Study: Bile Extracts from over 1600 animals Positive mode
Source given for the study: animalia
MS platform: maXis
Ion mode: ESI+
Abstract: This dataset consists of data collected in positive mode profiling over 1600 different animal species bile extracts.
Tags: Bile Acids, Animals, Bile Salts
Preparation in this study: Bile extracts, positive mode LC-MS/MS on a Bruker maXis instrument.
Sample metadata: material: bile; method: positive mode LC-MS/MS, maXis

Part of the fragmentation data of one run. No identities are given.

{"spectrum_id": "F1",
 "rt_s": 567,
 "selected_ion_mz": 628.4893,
 "msms": [[158.9643,0.106],[198.8733,0.036],[200.9512,0.054],[201.9473,0.038],[216.9184,0.132],[218.8993,0.058],[218.9221,0.131],[226.9163,0.052],[226.9511,0.273],[258.8028,0.036],[299.2913,0.040],[301.1434,0.040],[308.9504,0.034],[336.3295,0.040],[480.8420,0.036],[560.3766,0.040],[560.4996,1.000],[561.4333,0.046],[561.5108,0.271],[562.5024,0.055],[570.3246,0.046],[578.2747,0.034]]}

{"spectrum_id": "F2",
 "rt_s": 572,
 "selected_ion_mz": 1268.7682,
 "msms": [[1197.7699,0.031],[1199.3685,0.052],[1199.4872,0.031],[1199.6113,0.103],[1199.7759,1.000],[1200.7860,0.648],[1201.7736,0.282],[1202.7744,0.103],[1268.7750,0.038]]}

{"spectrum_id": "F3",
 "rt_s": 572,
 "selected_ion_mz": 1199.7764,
 "msms": [[728.7652,0.010],[733.4116,0.011],[899.6191,0.010],[1111.9677,0.010],[1197.7599,0.038],[1199.7787,1.000]]}

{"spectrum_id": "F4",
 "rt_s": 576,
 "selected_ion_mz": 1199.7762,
 "msms": [[107.9696,0.035],[158.9653,0.028],[176.0688,0.035],[218.9195,0.031],[226.9534,0.142],[284.8344,0.030],[294.9430,0.033],[313.0471,0.035],[352.8839,0.028],[367.9174,0.027],[420.8932,0.038],[452.8492,0.035],[588.8002,0.031],[930.7057,0.027],[1196.5662,0.027],[1197.5208,0.027],[1197.5875,0.045],[1197.6572,0.081],[1197.7557,0.446],[1199.7732,1.000]]}

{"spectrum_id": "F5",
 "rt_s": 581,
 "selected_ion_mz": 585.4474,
 "msms": [[134.0070,0.036],[135.0375,0.040],[190.9343,0.044],[200.9515,0.073],[216.9212,0.085],[226.9587,0.050],[244.9812,0.067],[323.1761,0.036],[380.9283,0.049],[500.3423,0.036],[529.3855,0.134],[530.3956,0.070],[548.8736,0.036],[585.4478,1.000]]}

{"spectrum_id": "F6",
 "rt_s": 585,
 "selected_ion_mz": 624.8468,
 "msms": [[132.9881,0.041],[158.9639,0.328],[176.0629,0.057],[200.9534,0.066],[216.9234,0.612],[218.9259,0.099],[226.9509,0.562],[227.9501,0.053],[269.9409,0.069],[270.9878,0.040],[287.9515,0.046],[289.9044,0.042],[294.9048,0.041],[294.9355,0.041],[301.1437,0.051],[331.9485,0.049],[334.9502,0.041],[352.8879,0.055],[362.9341,0.051],[395.9652,0.044],[413.9744,0.081],[415.9726,0.082],[420.8913,0.044],[455.9846,0.102],[457.9903,0.040],[475.9850,0.052],[477.9859,0.056],[539.9370,0.087],[540.0175,0.165],[540.9865,0.110],[558.0160,0.104],[558.9974,0.040],[621.9312,0.117],[622.0367,1.000],[622.9843,0.082],[623.0388,0.259]]}

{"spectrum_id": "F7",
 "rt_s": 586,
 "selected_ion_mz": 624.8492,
 "msms": [[135.0007,0.034],[148.9348,0.039],[148.9588,0.034],[158.9622,0.313],[200.9523,0.045],[216.8721,0.043],[216.9206,0.624],[217.9239,0.036],[218.8721,0.049],[218.9160,0.174],[226.9097,0.057],[226.9520,0.794],[289.9066,0.036],[304.9616,0.032],[331.9556,0.045],[352.8892,0.060],[354.9073,0.038],[356.9441,0.035],[393.9774,0.050],[413.9722,0.033],[415.9680,0.050],[476.0008,0.037],[477.9348,0.050],[477.9994,0.097],[479.0055,0.045],[496.0067,0.048],[506.1541,0.071],[540.0005,0.165],[541.0101,0.108],[558.0132,0.056],[560.4747,0.043],[621.8452,0.034],[621.8892,0.043],[622.0283,1.000],[622.9326,0.034],[623.0301,0.187]]}

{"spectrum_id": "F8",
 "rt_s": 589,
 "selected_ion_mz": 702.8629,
 "msms": [[158.9644,0.448],[176.0610,0.039],[200.9479,0.081],[216.9111,0.182],[217.0713,0.033],[218.9264,0.052],[226.9506,1.000],[228.9574,0.051],[244.9764,0.034],[258.9756,0.032],[294.9309,0.079],[310.8926,0.034],[310.9318,0.034],[312.0546,0.032],[362.9151,0.099],[430.9182,0.063],[437.8606,0.030]]}

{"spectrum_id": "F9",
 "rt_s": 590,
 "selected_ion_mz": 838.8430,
 "msms": [[158.9390,0.035],[158.9676,0.130],[200.9499,0.089],[216.9185,0.166],[218.9193,0.040],[226.8970,0.032],[226.9509,1.000],[227.9561,0.068],[270.9721,0.053],[294.9397,0.117],[362.8642,0.036],[362.9163,0.206],[369.8786,0.031],[373.0930,0.030],[430.9113,0.120],[560.5309,0.035],[566.8634,0.040]]}

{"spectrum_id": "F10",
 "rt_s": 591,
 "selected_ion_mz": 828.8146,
 "msms": [[134.9987,0.056],[158.9596,0.131],[159.9524,0.038],[165.1135,0.068],[175.0356,0.036],[200.9497,0.036],[216.9169,0.397],[218.9069,0.156],[226.8968,0.081],[226.9507,1.000],[227.9551,0.054],[284.9112,0.084],[294.9339,0.105],[312.0290,0.056],[344.8648,0.039],[352.8975,0.161],[354.8957,0.073],[361.1310,0.040],[362.9169,0.063],[363.8931,0.040],[382.8665,0.044],[410.8421,0.047],[420.8863,0.159],[422.8698,0.043],[427.8035,0.035],[430.9003,0.087],[444.8510,0.042],[488.8616,0.038],[490.8604,0.053],[546.8455,0.035],[556.8589,0.051],[557.8259,0.035],[559.4965,0.058]]}

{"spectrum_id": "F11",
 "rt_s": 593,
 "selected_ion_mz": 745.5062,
 "msms": [[134.9834,0.050],[134.9999,0.206],[158.9647,0.062],[200.9509,0.548],[202.9005,0.052],[206.8936,0.063],[208.8840,0.054],[216.9132,0.128],[218.9167,0.079],[226.9501,0.190],[270.9505,0.048],[270.9844,0.109],[336.9213,0.117],[404.9148,0.059],[472.9030,0.053],[518.9318,0.048],[685.1859,0.058],[685.3089,0.143],[685.3726,0.264],[685.4366,1.000],[686.4424,0.612],[687.2294,0.047],[687.4379,0.145],[724.9981,0.050],[743.6514,0.058]]}

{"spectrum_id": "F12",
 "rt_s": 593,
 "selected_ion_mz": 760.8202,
 "msms": [[97.0765,0.081],[98.0723,0.061],[101.0508,0.080],[101.0688,0.317],[102.0645,0.056],[102.1290,0.298],[158.9632,0.191],[162.0576,0.056],[184.0715,0.245],[200.9480,0.073],[216.9225,0.719],[218.9242,0.150],[226.9502,1.000],[312.0313,0.051],[336.9160,0.049],[352.8041,0.059],[352.8855,0.209],[362.9166,0.076],[368.8849,0.047],[420.8871,0.106],[422.8822,0.065],[430.9061,0.086],[648.9083,0.047],[689.4604,0.052]]}

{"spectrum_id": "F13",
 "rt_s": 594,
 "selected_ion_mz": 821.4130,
 "msms": [[216.9262,0.059],[226.9489,0.073],[685.4349,1.000],[686.3167,0.036],[686.4415,0.405],[687.4456,0.110]]}

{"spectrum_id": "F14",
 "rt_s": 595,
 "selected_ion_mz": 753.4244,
 "msms": [[158.9306,0.031],[158.9641,0.061],[206.8861,0.030],[216.9215,0.139],[218.9140,0.090],[226.9508,0.127],[352.8963,0.033],[552.3301,0.040],[685.2393,0.038],[685.4309,1.000],[686.4420,0.432],[687.4191,0.093],[687.4526,0.133],[688.4543,0.031],[726.4651,0.036]]}

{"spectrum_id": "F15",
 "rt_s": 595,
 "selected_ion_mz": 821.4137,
 "msms": [[157.0874,0.034],[158.1934,0.036],[158.9702,0.033],[216.9197,0.094],[226.9528,0.138],[270.9823,0.032],[352.8946,0.037],[685.4350,1.000],[686.3113,0.034],[686.3559,0.060],[686.4410,0.392],[687.4407,0.101]]}

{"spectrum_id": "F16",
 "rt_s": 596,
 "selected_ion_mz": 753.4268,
 "msms": [[135.0025,0.048],[158.9619,0.070],[162.0533,0.037],[176.9838,0.035],[190.9267,0.051],[191.0350,0.035],[200.9533,0.044],[216.9236,0.421],[218.9192,0.186],[226.9535,0.386],[227.9542,0.037],[228.9518,0.041],[342.8511,0.046],[344.8649,0.057],[352.8899,0.039],[410.8512,0.071],[495.2713,0.054],[618.9796,0.039],[663.4645,0.041],[685.1995,0.045],[685.4361,1.000],[686.4357,0.566],[687.3393,0.041],[687.4484,0.176],[750.9733,0.036]]}

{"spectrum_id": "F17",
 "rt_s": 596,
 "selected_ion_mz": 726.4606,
 "msms": [[685.4362,1.000],[686.4388,0.461],[687.4441,0.115]]}

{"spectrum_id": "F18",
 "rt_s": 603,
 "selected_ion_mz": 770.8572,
 "msms": [[158.9599,0.112],[162.0407,0.040],[200.1456,0.033],[200.9480,0.055],[206.8985,0.034],[216.9171,0.090],[218.9105,0.035],[226.9513,1.000],[270.9812,0.054],[294.9395,0.061],[362.9271,0.117],[430.8761,0.036],[430.9188,0.054]]}

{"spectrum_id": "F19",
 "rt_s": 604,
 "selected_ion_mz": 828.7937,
 "msms": [[135.0037,0.031],[158.9607,0.104],[176.0690,0.036],[200.9541,0.049],[216.9234,0.463],[218.9204,0.113],[226.9515,1.000],[270.9673,0.033],[284.9134,0.035],[286.9048,0.046],[294.9478,0.059],[352.8984,0.219],[354.8363,0.033],[354.8970,0.057],[362.8864,0.040],[362.9193,0.130],[383.8872,0.033],[420.8045,0.048],[420.8538,0.059],[420.8891,0.160],[421.8926,0.046],[430.9040,0.112],[490.8778,0.032],[530.2930,0.041]]}

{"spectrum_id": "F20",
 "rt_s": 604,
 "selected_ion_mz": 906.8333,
 "msms": [[135.0033,0.059],[158.9685,0.151],[177.0428,0.035],[206.8775,0.033],[216.9209,0.120],[218.9239,0.072],[226.9516,1.000],[244.9171,0.031],[270.9785,0.057],[286.9169,0.032],[294.8888,0.033],[294.9414,0.140],[298.0360,0.038],[302.9690,0.041],[306.9123,0.038],[354.8933,0.035],[362.9283,0.381],[363.9268,0.048],[364.9300,0.032],[410.8276,0.033],[430.9203,0.269],[431.8950,0.032],[455.8676,0.038],[482.8299,0.031],[498.8980,0.041],[560.8010,0.033],[565.5456,0.031],[565.9936,0.032],[569.0073,0.033],[628.7480,0.032],[685.4329,0.034],[686.4615,0.059],[723.5549,0.036],[778.6345,0.031]]}

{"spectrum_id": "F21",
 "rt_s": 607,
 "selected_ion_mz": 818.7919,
 "msms": [[135.0016,0.098],[153.1362,0.069],[156.9564,0.060],[158.9262,0.055],[158.9580,0.063],[162.0466,0.068],[184.0788,0.069],[200.9592,0.184],[206.8896,0.121],[208.8872,0.066],[210.8821,0.055],[216.9201,0.435],[218.9217,0.234],[226.9003,0.089],[226.9505,1.000],[232.0079,0.058],[232.9155,0.072],[252.8817,0.070],[270.9753,0.142],[274.8796,0.059],[294.9186,0.128],[319.1434,0.057],[342.8658,0.076],[344.8625,0.089],[352.8993,0.154],[362.9367,0.072],[381.0615,0.055],[408.9390,0.075],[410.8380,0.090],[410.8745,0.091],[412.8582,0.125],[479.9897,0.062],[480.8491,0.054],[481.1428,0.058],[685.4247,0.109]]}

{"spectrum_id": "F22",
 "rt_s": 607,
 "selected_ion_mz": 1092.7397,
 "msms": [[134.9974,0.074],[158.9652,0.163],[216.9224,0.139],[226.9491,1.000],[256.9726,0.067],[270.9705,0.150],[294.9192,0.061],[294.9462,0.052],[320.0388,0.061],[352.8969,0.100],[362.9192,0.129],[410.8594,0.128],[412.8497,0.062],[420.8795,0.173],[430.9098,0.132],[434.9385,0.053],[478.8415,0.179],[479.8599,0.053],[480.8482,0.098],[488.8756,0.067],[490.8654,0.086],[498.8997,0.070],[546.8461,0.053],[548.8234,0.080],[552.9690,0.053],[556.7725,0.057],[617.9921,0.054],[639.0208,0.052],[684.7840,0.076],[718.8475,0.061],[1057.1401,0.052]]}

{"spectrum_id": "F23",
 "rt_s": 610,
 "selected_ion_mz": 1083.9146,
 "msms": [[192.9379,0.037],[200.9457,0.033],[216.9186,0.064],[226.9506,0.353],[270.9691,0.105],[284.9128,0.035],[336.8781,0.032],[336.9310,0.079],[352.8951,0.043],[354.8923,0.036],[406.9478,0.065],[410.8116,0.031],[410.8506,0.046],[420.8793,0.085],[422.8823,0.033],[431.9180,0.048],[470.8612,0.041],[472.8806,0.043],[474.8945,0.041],[474.9482,0.074],[498.9078,0.032],[550.9570,0.031],[553.4551,1.000],[554.3148,0.033],[554.3561,0.080],[554.4583,0.367],[555.4328,0.103],[555.4629,0.098],[556.8246,0.032],[608.8135,0.032],[854.8742,0.037]]}

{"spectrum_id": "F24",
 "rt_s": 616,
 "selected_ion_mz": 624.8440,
 "msms": [[134.0248,0.043],[135.0012,0.095],[158.9611,0.611],[176.0637,0.039],[200.9555,0.053],[216.9222,0.480],[218.9173,0.117],[226.8879,0.033],[226.9501,0.922],[227.9430,0.036],[287.1464,0.032],[294.8979,0.036],[294.9443,0.035],[309.9481,0.034],[329.9493,0.036],[331.9354,0.045],[333.9565,0.035],[352.8722,0.068],[354.1949,0.032],[354.8860,0.042],[362.9255,0.040],[373.1849,0.033],[393.9702,0.072],[413.9753,0.039],[455.9902,0.046],[475.9859,0.061],[477.9920,0.057],[539.9710,0.068],[540.0111,0.164],[540.9749,0.035],[541.0106,0.090],[558.0220,0.069],[621.8311,0.032],[621.9049,0.064],[622.0279,1.000],[623.0419,0.178]]}

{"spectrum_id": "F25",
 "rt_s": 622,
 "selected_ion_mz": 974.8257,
 "msms": [[135.0034,0.064],[158.9654,0.202],[218.9234,0.043],[226.9034,0.059],[226.9481,1.000],[227.9519,0.046],[256.9632,0.039],[270.9863,0.076],[294.9427,0.217],[298.0252,0.060],[314.9967,0.046],[336.9356,0.052],[362.9232,0.464],[372.1036,0.050],[386.9200,0.052],[404.8133,0.045],[404.9057,0.067],[420.8906,0.044],[422.8636,0.078],[430.9131,0.387],[431.8890,0.065],[463.1069,0.041],[498.9026,0.172],[566.8899,0.093],[588.9603,0.043],[634.8881,0.095],[836.6637,0.039],[957.7111,0.040],[972.7958,0.040]]}

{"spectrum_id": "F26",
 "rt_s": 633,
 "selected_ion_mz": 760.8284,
 "msms": [[123.1197,0.031],[158.9612,0.072],[162.0515,0.033],[176.0663,0.045],[184.0727,0.068],[200.9439,0.062],[216.8870,0.041],[216.9221,0.431],[217.9296,0.038],[218.9171,0.125],[225.9602,0.033],[226.9502,1.000],[227.9560,0.038],[251.9642,0.031],[268.9617,0.035],[294.9358,0.087],[336.9323,0.052],[352.8914,0.117],[354.8953,0.076],[362.9202,0.086],[363.9331,0.030],[420.8833,0.056],[430.9071,0.050],[488.8642,0.057],[549.9470,0.032]]}

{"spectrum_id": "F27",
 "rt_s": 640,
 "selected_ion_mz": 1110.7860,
 "msms": [[158.9625,0.188],[162.0513,0.056],[226.9501,1.000],[227.9569,0.138],[268.9629,0.064],[270.8387,0.054],[270.9709,0.109],[294.9196,0.073],[302.9619,0.060],[315.0103,0.057],[336.9342,0.070],[362.8585,0.063],[362.9234,0.471],[363.9309,0.070],[420.8752,0.109],[430.8393,0.072],[430.9119,0.685],[431.9029,0.092],[448.9393,0.073],[472.9045,0.059],[498.8412,0.072],[498.9013,0.287],[566.8216,0.057],[566.8883,0.138],[567.8887,0.068],[569.7645,0.058],[634.8754,0.133],[702.8671,0.064],[770.8488,0.124],[827.7139,0.060],[839.8556,0.058]]}

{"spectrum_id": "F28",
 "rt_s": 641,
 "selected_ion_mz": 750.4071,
 "msms": [[134.9979,0.064],[158.9625,0.051],[176.0707,0.032],[216.9234,0.077],[226.9510,0.146],[270.9810,0.122],[616.5604,0.066],[693.3549,0.038],[694.3491,0.035],[709.2358,0.054],[709.3798,1.000],[710.2724,0.047],[710.3873,0.382],[711.2782,0.072],[711.3740,0.445],[712.3787,0.167],[713.3885,0.037]]}

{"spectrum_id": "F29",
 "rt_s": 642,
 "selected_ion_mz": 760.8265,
 "msms": [[135.0050,0.132],[153.1374,0.041],[158.9429,0.061],[158.9664,0.145],[184.0623,0.080],[204.0005,0.051],[216.9228,0.444],[217.9288,0.054],[218.9180,0.125],[226.9522,1.000],[228.9558,0.085],[243.9380,0.043],[257.0556,0.045],[270.9757,0.108],[282.9685,0.050],[283.0593,0.043],[284.9796,0.059],[294.9290,0.057],[331.0063,0.043],[352.8929,0.148],[353.8757,0.053],[362.9291,0.121],[420.8716,0.064],[425.0560,0.043],[430.9225,0.048]]}

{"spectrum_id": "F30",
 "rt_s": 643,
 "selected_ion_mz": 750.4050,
 "msms": [[134.9870,0.035],[135.0060,0.072],[158.9641,0.094],[175.0386,0.030],[206.8882,0.037],[216.9067,0.057],[216.9225,0.059],[218.9158,0.036],[226.9158,0.033],[226.9525,0.303],[270.9764,0.201],[352.9026,0.039],[362.9207,0.041],[616.5607,0.033],[649.5197,0.033],[653.2965,0.051],[693.3220,0.040],[693.3665,0.060],[709.2064,0.058],[709.3779,1.000],[710.3015,0.072],[710.3827,0.454],[711.1811,0.032],[711.3813,0.606],[712.1929,0.035],[712.2861,0.052],[712.3736,0.196],[750.4149,0.033]]}

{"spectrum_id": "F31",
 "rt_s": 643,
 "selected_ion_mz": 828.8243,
 "msms": [[135.0011,0.136],[158.9641,0.160],[216.1353,0.041],[216.9220,0.439],[217.9200,0.052],[218.9127,0.090],[226.9079,0.046],[226.9527,1.000],[227.9472,0.054],[228.9616,0.049],[270.9795,0.176],[286.9707,0.043],[292.9780,0.046],[294.9197,0.042],[294.9409,0.087],[352.0750,0.053],[352.8954,0.179],[354.9019,0.066],[355.0258,0.069],[362.9151,0.152],[363.9308,0.058],[418.9436,0.078],[420.8820,0.192],[422.8794,0.075],[430.8963,0.077],[488.8654,0.059],[495.1934,0.042],[715.4671,0.044]]}

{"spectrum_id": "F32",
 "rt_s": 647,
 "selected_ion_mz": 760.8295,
 "msms": [[135.0027,0.055],[158.9257,0.038],[158.9646,0.149],[176.0614,0.051],[184.0684,0.051],[200.9478,0.044],[211.0842,0.033],[216.9248,0.356],[218.9223,0.102],[226.8861,0.035],[226.9497,1.000],[227.9504,0.051],[270.9780,0.162],[285.0193,0.038],[286.9572,0.035],[292.9584,0.034],[294.9412,0.067],[323.1719,0.033],[350.9793,0.036],[352.8884,0.111],[354.8972,0.067],[362.8905,0.039],[362.9280,0.089],[420.8828,0.094],[430.8948,0.045],[430.9326,0.041],[434.9770,0.034],[543.0523,0.041],[557.8732,0.036],[757.5612,0.034]]}

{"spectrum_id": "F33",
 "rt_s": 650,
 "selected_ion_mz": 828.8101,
 "msms": [[135.0040,0.076],[158.9426,0.079],[158.9657,0.125],[200.9573,0.044],[216.8676,0.045],[216.9245,0.277],[218.9169,0.092],[226.9489,1.000],[227.9443,0.050],[268.9666,0.044],[270.9694,0.121],[286.9497,0.050],[294.9338,0.094],[312.0394,0.048],[352.8826,0.167],[354.8562,0.047],[362.9265,0.119],[420.8706,0.141],[420.9324,0.045],[422.8855,0.048],[430.8853,0.082],[431.9209,0.051],[474.9272,0.047],[554.9751,0.050],[565.0895,0.051],[623.9274,0.046],[630.6240,0.051],[826.7762,0.046]]}

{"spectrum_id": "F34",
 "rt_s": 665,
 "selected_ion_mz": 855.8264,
 "msms": [[116.0038,0.054],[134.9980,0.068],[146.9721,0.056],[158.9639,0.241],[176.0653,0.061],[189.0664,0.056],[200.9507,0.073],[226.9065,0.109],[226.9488,1.000],[243.9034,0.075],[243.9437,0.203],[270.9618,0.086],[270.9804,0.084],[284.8959,0.055],[294.9313,0.132],[311.0013,0.070],[312.0395,0.144],[314.9973,0.098],[362.9255,0.109],[379.9106,0.060],[379.9540,0.063],[380.9714,0.067],[430.9178,0.069],[447.9005,0.092],[519.0066,0.061],[529.9595,0.054],[852.6749,0.067],[853.7202,0.078]]}

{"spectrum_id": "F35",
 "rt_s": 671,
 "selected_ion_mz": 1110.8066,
 "msms": [[135.0038,0.067],[158.9661,0.164],[226.9504,1.000],[270.9723,0.065],[294.9448,0.160],[336.9363,0.083],[362.8508,0.070],[362.9201,0.424],[420.8911,0.051],[430.9170,0.556],[431.9246,0.061],[432.9091,0.053],[437.1971,0.047],[498.9043,0.463],[544.9304,0.052],[566.8839,0.259],[634.8633,0.116],[634.9390,0.047],[702.8544,0.122],[703.8762,0.047],[770.8498,0.100],[838.8166,0.049]]}

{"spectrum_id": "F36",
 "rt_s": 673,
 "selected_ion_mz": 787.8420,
 "msms": [[134.9951,0.079],[158.9579,0.232],[175.0313,0.076],[176.0644,0.066],[184.0774,0.243],[200.9573,0.083],[226.9001,0.055],[226.9547,1.000],[243.9445,0.203],[244.9820,0.055],[256.9659,0.052],[270.9724,0.102],[294.9317,0.093],[309.9830,0.052],[310.9222,0.071],[310.9787,0.073],[312.0202,0.058],[312.0484,0.202],[315.0001,0.093],[362.8149,0.056],[362.9284,0.073],[365.1187,0.059],[380.9503,0.152],[394.9309,0.053],[430.9221,0.127],[516.0079,0.055],[526.3135,0.050]]}

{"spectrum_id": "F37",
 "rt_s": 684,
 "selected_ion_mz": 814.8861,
 "msms": [[135.0042,0.309],[153.1395,0.048],[158.9632,0.151],[176.0620,0.067],[200.9521,0.247],[204.0609,0.100],[211.0279,0.050],[226.9472,0.444],[239.1021,0.075],[268.9613,0.065],[269.9810,0.077],[270.9749,1.000],[294.9120,0.061],[304.9665,0.055],[312.9509,0.053],[323.0475,0.051],[336.9321,0.085],[336.9969,0.053],[339.9846,0.049],[362.9075,0.109],[362.9385,0.063],[404.9182,0.132],[406.9253,0.078],[406.9644,0.048],[430.9095,0.080],[465.2366,0.058],[472.8434,0.050],[474.8830,0.061],[474.9327,0.173]]}

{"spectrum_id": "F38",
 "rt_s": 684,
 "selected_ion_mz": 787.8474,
 "msms": [[135.0024,0.163],[158.9449,0.077],[158.9637,0.081],[175.0278,0.082],[176.0603,0.106],[184.0743,0.130],[200.9546,0.055],[226.9502,1.000],[243.9340,0.244],[244.9557,0.059],[244.9789,0.095],[270.9764,0.145],[294.9507,0.082],[311.9803,0.066],[312.0450,0.152],[362.9259,0.134],[378.9152,0.056],[379.9107,0.060],[380.9323,0.083],[432.2102,0.057],[447.9179,0.065],[448.0066,0.077]]}

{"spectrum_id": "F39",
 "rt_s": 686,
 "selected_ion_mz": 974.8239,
 "msms": [[135.0017,0.050],[158.9649,0.121],[226.9514,1.000],[227.9541,0.043],[270.9779,0.063],[294.9356,0.201],[298.0339,0.048],[362.9271,0.396],[363.9408,0.044],[372.9767,0.032],[430.9180,0.495],[498.8572,0.040],[498.9128,0.105],[566.8873,0.071],[634.8741,0.041]]}

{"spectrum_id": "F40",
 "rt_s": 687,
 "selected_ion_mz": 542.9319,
 "msms": [[132.9881,0.046],[134.0174,0.146],[135.0028,1.000],[170.9700,0.056],[200.9507,0.131],[203.9972,0.050],[226.9579,0.060],[270.9785,0.142],[306.1480,0.047],[427.1259,0.046],[540.5503,0.089]]}
